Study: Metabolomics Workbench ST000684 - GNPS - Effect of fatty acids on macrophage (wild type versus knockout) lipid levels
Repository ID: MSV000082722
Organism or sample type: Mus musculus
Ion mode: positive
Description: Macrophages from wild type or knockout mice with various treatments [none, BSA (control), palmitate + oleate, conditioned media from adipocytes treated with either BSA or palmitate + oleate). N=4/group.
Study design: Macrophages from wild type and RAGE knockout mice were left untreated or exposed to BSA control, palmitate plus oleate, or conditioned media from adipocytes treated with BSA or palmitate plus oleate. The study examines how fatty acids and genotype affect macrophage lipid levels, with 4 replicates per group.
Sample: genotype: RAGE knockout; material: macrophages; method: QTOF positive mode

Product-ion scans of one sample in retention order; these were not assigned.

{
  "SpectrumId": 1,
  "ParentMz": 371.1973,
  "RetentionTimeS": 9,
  "msms": [[59.062, 911], [111.045, 51], [129.052, 88], [166.950, 42], [259.194, 62], [268.978, 85], [284.173, 40], [353.339, 77], [354.374, 57], [371.199, 999]]
}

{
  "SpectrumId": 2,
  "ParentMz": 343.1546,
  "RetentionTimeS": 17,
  "msms": [[59.062, 46], [88.112, 43], [105.033, 75], [163.073, 357], [256.163, 42], [282.969, 59], [301.137, 173], [302.141, 999], [327.002, 57], [327.074, 124]]
}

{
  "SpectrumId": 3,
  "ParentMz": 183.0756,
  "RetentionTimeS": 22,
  "msms": [[65.040, 44], [67.055, 36], [92.049, 86], [109.074, 57], [120.043, 46], [123.054, 28], [123.080, 38], [137.069, 905], [165.063, 657], [183.073, 999]]
}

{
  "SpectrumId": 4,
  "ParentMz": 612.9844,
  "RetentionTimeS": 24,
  "msms": [[186.994, 92], [202.968, 197], [268.996, 172], [284.972, 689], [301.139, 137], [335.123, 746], [433.012, 138], [448.979, 607], [530.987, 421], [612.990, 999]]
}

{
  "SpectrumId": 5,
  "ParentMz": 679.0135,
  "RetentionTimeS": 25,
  "msms": [[186.996, 127], [269.000, 522], [360.959, 169], [360.995, 110], [401.202, 115], [433.003, 465], [515.012, 680], [515.095, 126], [618.933, 103], [679.013, 999]]
}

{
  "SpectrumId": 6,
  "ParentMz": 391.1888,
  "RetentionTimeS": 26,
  "msms": [[149.023, 386], [167.032, 52], [291.170, 46], [300.173, 27], [309.130, 48], [309.162, 33], [356.215, 42], [373.191, 29], [373.210, 27], [374.244, 999]]
}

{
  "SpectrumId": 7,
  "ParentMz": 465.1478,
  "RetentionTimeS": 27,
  "msms": [[186.992, 142], [233.085, 93], [301.143, 999], [374.266, 100], [383.161, 147], [383.196, 85], [405.107, 128], [407.255, 149], [447.268, 181], [465.152, 255]]
}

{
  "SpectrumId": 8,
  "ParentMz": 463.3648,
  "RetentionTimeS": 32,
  "msms": [[88.113, 571], [376.260, 132], [463.363, 999]]
}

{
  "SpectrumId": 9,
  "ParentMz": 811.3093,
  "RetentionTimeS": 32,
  "msms": [[376.258, 32], [425.136, 999], [434.315, 100], [435.316, 266], [436.324, 176], [811.314, 153]]
}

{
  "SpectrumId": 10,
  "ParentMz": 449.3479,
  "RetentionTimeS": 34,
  "msms": [[74.099, 128], [293.185, 5], [376.258, 119], [397.310, 5], [432.181, 7], [449.350, 999]]
}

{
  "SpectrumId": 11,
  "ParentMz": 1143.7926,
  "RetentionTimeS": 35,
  "msms": [[376.260, 559], [393.287, 999], [751.511, 353], [768.537, 848], [769.538, 20], [1143.792, 277]]
}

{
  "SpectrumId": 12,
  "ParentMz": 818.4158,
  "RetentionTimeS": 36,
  "msms": [[119.086, 88], [135.079, 21], [281.140, 48], [387.180, 242], [404.206, 159], [415.210, 999], [432.239, 539], [818.412, 515]]
}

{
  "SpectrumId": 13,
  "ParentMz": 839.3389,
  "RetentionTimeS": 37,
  "msms": [[88.113, 33], [425.135, 34], [453.167, 120], [463.365, 829], [464.368, 999], [839.347, 33]]
}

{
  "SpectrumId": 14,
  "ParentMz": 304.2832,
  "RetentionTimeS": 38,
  "msms": [[113.060, 25], [212.237, 496], [223.132, 59], [248.093, 37], [255.159, 71], [269.212, 51], [276.124, 34], [287.190, 38], [287.221, 30], [304.286, 999]]
}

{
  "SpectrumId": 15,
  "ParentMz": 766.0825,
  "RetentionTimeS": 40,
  "msms": [[376.258, 999], [377.263, 524], [390.272, 217], [391.278, 328], [393.289, 699], [398.246, 306], [437.191, 622], [438.201, 259], [581.549, 179], [651.549, 263]]
}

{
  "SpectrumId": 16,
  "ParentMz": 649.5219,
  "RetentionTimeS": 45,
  "msms": [[212.235, 71], [230.248, 45], [274.273, 999], [337.099, 62], [337.114, 37], [365.316, 35], [467.322, 54], [632.402, 183], [632.429, 34], [649.521, 739]]
}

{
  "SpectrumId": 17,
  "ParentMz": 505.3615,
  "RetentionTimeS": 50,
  "msms": [[59.062, 101], [88.113, 121], [360.259, 22], [408.340, 83], [414.313, 34], [418.313, 30], [425.374, 70], [470.359, 33], [487.411, 23], [505.366, 999]]
}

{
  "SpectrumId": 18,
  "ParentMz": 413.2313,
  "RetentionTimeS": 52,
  "msms": [[59.062, 167], [115.075, 999], [299.160, 59], [301.140, 83], [340.221, 149], [353.125, 56], [353.213, 58], [377.272, 83], [377.293, 105], [395.305, 284]]
}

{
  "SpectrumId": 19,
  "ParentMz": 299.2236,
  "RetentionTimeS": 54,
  "msms": [[130.939, 238], [187.001, 311], [243.063, 129], [245.227, 82], [249.184, 105], [263.237, 119], [267.193, 191], [281.211, 80], [281.248, 999], [299.221, 415]]
}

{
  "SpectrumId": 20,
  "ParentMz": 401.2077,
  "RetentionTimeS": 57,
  "msms": [[59.063, 610], [88.113, 177], [89.116, 62], [334.255, 18], [340.972, 18], [341.090, 27], [366.312, 24], [383.317, 14], [384.328, 17], [401.206, 999]]
}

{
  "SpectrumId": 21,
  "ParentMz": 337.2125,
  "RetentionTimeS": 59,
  "msms": [[59.063, 851], [123.078, 17], [151.111, 24], [187.146, 24], [214.950, 17], [216.948, 41], [279.092, 44], [319.229, 32], [319.260, 21], [337.214, 999]]
}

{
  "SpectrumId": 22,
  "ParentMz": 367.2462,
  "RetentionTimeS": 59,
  "msms": [[88.113, 451], [89.116, 157], [265.172, 27], [301.136, 29], [322.311, 72], [331.269, 39], [332.271, 50], [335.223, 28], [349.281, 29], [367.241, 999]]
}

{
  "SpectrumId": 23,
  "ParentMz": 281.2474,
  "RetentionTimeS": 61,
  "msms": [[122.031, 42], [123.036, 38], [149.022, 491], [150.025, 846], [151.028, 999], [206.088, 101], [207.089, 177], [239.155, 33], [263.233, 40], [281.249, 203]]
}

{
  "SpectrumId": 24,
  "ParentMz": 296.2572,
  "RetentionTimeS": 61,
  "msms": [[121.028, 35], [149.023, 999], [205.086, 177], [279.160, 191], [296.256, 162]]
}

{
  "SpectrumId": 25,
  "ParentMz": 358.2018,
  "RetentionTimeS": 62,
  "msms": [[149.024, 87], [205.083, 83], [256.966, 361], [309.205, 115], [309.242, 113], [313.146, 169], [323.254, 71], [341.093, 759], [341.271, 84], [358.202, 999]]
}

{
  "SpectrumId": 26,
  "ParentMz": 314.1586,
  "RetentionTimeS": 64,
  "msms": [[91.055, 790], [92.058, 461], [149.023, 999], [150.026, 718], [205.085, 205], [206.088, 328], [240.077, 57], [255.230, 98], [279.231, 179], [297.242, 243]]
}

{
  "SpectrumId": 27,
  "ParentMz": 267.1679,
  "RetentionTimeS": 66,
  "msms": [[80.975, 64], [98.984, 999], [155.045, 266], [164.952, 52], [211.109, 293]]
}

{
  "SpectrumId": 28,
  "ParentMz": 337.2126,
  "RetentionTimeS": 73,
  "msms": [[59.063, 999], [337.216, 616]]
}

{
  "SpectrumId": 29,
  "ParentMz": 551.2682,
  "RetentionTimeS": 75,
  "msms": [[59.063, 74], [119.084, 10], [255.110, 11], [273.265, 21], [410.274, 13], [492.289, 18], [508.253, 33], [534.256, 42], [542.886, 15], [551.269, 999]]
}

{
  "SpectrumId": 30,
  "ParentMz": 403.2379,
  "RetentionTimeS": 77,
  "msms": [[59.062, 610], [125.102, 121], [184.077, 176], [185.078, 74], [274.276, 134], [280.924, 72], [280.973, 109], [385.301, 149], [385.331, 212], [403.237, 999]]
}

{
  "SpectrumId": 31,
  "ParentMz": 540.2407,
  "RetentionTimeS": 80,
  "msms": [[119.084, 27], [184.075, 36], [287.069, 44], [327.102, 34], [343.200, 50], [405.141, 188], [445.180, 91], [479.185, 430], [523.226, 999], [540.248, 289]]
}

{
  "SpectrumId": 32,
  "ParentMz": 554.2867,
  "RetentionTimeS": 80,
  "msms": [[184.072, 58], [413.269, 999], [496.337, 140], [554.284, 991]]
}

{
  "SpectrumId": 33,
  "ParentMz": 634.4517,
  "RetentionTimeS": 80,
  "msms": [[133.085, 18], [177.113, 13], [184.072, 56], [247.206, 11], [291.231, 39], [491.282, 19], [493.349, 8], [573.392, 15], [617.427, 185], [634.451, 999]]
}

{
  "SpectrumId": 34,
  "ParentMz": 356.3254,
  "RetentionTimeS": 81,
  "msms": [[59.063, 164], [88.115, 126], [133.098, 158], [191.180, 145], [255.138, 151], [303.272, 165], [321.280, 999], [339.190, 135], [339.250, 336], [339.289, 912]]
}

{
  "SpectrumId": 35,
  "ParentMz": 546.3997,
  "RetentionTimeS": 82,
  "msms": [[133.088, 21], [184.072, 121], [247.205, 28], [291.230, 52], [335.260, 16], [403.234, 51], [411.107, 35], [529.188, 103], [529.375, 250], [546.395, 999]]
}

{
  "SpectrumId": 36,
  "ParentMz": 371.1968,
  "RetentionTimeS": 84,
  "msms": [[59.062, 999], [123.120, 57], [147.067, 54], [268.985, 84], [282.282, 54], [336.295, 58], [336.332, 70], [354.288, 48], [354.371, 48], [371.199, 562]]
}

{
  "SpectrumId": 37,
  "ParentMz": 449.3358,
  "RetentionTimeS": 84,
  "msms": [[59.063, 203], [184.076, 64], [366.206, 40], [368.291, 91], [396.288, 68], [414.304, 79], [414.323, 48], [431.338, 128], [432.325, 99], [449.333, 999]]
}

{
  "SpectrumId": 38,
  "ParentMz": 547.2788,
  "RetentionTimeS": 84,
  "msms": [[59.064, 128], [184.075, 207], [185.074, 56], [247.201, 103], [292.243, 54], [403.232, 77], [404.240, 80], [529.368, 65], [530.378, 645], [547.276, 999]]
}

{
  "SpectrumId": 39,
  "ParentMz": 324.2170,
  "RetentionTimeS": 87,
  "msms": [[149.022, 475], [205.085, 155], [264.202, 24], [275.215, 50], [279.093, 34], [279.156, 359], [289.176, 32], [306.265, 59], [307.248, 25], [324.214, 999]]
}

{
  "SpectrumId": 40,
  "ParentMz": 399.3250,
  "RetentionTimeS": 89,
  "msms": [[59.063, 111], [199.071, 111], [256.964, 62], [296.293, 413], [299.163, 166], [338.963, 121], [363.298, 35], [381.313, 207], [382.319, 43], [399.321, 999]]
}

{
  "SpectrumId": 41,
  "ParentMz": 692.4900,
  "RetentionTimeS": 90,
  "msms": [[184.072, 418], [397.309, 503], [414.334, 535], [577.522, 490], [634.405, 107], [674.394, 173], [674.424, 120], [675.356, 116], [675.478, 159], [692.495, 999]]
}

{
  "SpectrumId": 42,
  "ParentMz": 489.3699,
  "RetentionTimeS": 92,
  "msms": [[59.063, 163], [105.066, 30], [301.141, 23], [392.346, 66], [392.366, 26], [457.331, 28], [471.303, 42], [471.319, 99], [472.282, 21], [489.371, 999]]
}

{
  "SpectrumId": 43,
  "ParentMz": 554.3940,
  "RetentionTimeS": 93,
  "msms": [[104.107, 24], [184.072, 113], [413.302, 42], [478.325, 59], [496.340, 999], [554.394, 159]]
}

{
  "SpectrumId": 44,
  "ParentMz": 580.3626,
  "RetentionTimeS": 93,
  "msms": [[184.072, 249], [217.107, 23], [301.142, 128], [302.144, 119], [364.270, 15], [439.347, 14], [504.347, 13], [522.356, 138], [562.352, 17], [580.359, 999]]
}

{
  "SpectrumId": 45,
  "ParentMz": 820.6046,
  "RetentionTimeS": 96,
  "msms": [[184.074, 98], [431.186, 41], [744.484, 44], [759.434, 55], [760.409, 52], [761.387, 51], [762.452, 191], [784.473, 41], [802.502, 130], [820.597, 999]]
}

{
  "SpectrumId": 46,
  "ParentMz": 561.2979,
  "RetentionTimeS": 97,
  "msms": [[59.063, 278], [283.117, 81], [283.223, 999], [404.249, 86], [483.275, 117], [501.280, 119], [526.362, 85], [543.329, 248], [544.342, 112], [544.402, 174]]
}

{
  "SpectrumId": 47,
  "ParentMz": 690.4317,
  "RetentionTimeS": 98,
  "msms": [[184.072, 102], [300.291, 12], [505.371, 13], [575.489, 16], [575.510, 12], [632.397, 43], [672.372, 13], [672.402, 29], [672.433, 17], [690.430, 999]]
}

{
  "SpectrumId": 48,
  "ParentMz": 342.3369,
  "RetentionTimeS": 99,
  "msms": [[283.262, 926], [301.141, 999], [307.265, 63], [325.270, 72], [342.337, 900]]
}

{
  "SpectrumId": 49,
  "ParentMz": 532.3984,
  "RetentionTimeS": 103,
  "msms": [[88.113, 229], [146.981, 180], [271.261, 42], [327.287, 419], [389.305, 76], [390.315, 101], [391.304, 599], [473.266, 999], [497.382, 74], [532.398, 607]]
}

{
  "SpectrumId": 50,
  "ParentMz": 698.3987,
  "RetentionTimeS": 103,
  "msms": [[184.072, 70], [477.354, 28], [515.331, 91], [580.358, 80], [638.360, 17], [639.340, 169], [654.382, 25], [662.355, 20], [680.407, 21], [698.409, 999]]
}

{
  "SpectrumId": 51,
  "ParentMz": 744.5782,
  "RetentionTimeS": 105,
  "msms": [[184.072, 484], [282.279, 890], [300.288, 587], [561.353, 66], [685.367, 48], [686.418, 60], [686.443, 51], [726.422, 183], [727.413, 52], [744.580, 999]]
}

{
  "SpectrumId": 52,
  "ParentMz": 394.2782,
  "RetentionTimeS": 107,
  "msms": [[121.100, 40], [122.026, 64], [133.088, 40], [149.131, 50], [195.121, 120], [273.255, 56], [293.177, 64], [377.262, 769], [377.324, 200], [394.279, 999]]
}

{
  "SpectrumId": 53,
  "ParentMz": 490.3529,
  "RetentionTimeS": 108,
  "msms": [[135.119, 22], [145.101, 18], [149.130, 43], [205.194, 28], [301.216, 653], [319.226, 131], [346.273, 63], [445.307, 20], [455.337, 58], [490.356, 999]]
}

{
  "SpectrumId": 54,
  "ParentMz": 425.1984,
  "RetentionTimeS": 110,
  "msms": [[89.062, 23], [149.023, 32], [177.110, 20], [239.152, 44], [365.204, 25], [367.185, 37], [407.344, 53], [408.264, 36], [408.341, 330], [425.199, 999]]
}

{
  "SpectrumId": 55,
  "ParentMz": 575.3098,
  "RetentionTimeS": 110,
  "msms": [[149.023, 679], [150.026, 250], [205.085, 526], [206.086, 266], [279.157, 876], [280.161, 999], [296.183, 41], [532.328, 37], [558.303, 81], [575.313, 833]]
}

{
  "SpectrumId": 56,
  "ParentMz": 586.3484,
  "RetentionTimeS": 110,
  "msms": [[272.256, 33], [282.130, 41], [343.196, 37], [344.204, 32], [403.291, 36], [527.267, 94], [551.383, 62], [568.351, 135], [569.330, 63], [586.347, 999]]
}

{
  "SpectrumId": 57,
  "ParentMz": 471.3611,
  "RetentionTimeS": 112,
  "msms": [[59.063, 61], [393.296, 98], [395.306, 34], [411.216, 42], [411.310, 249], [413.310, 291], [453.220, 55], [453.292, 105], [454.235, 58], [471.364, 999]]
}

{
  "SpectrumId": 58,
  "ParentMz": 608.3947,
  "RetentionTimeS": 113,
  "msms": [[104.106, 28], [149.023, 24], [184.072, 228], [313.144, 78], [364.262, 23], [467.352, 31], [492.279, 56], [496.346, 22], [548.300, 61], [608.388, 999]]
}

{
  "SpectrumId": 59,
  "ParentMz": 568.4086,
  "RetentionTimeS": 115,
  "msms": [[104.108, 21], [184.073, 104], [492.347, 62], [510.356, 999], [568.407, 157]]
}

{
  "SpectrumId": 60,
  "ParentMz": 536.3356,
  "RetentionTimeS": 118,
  "msms": [[173.080, 135], [184.072, 46], [266.282, 29], [279.268, 22], [341.319, 21], [364.262, 224], [395.315, 45], [415.196, 68], [476.239, 111], [536.333, 999]]
}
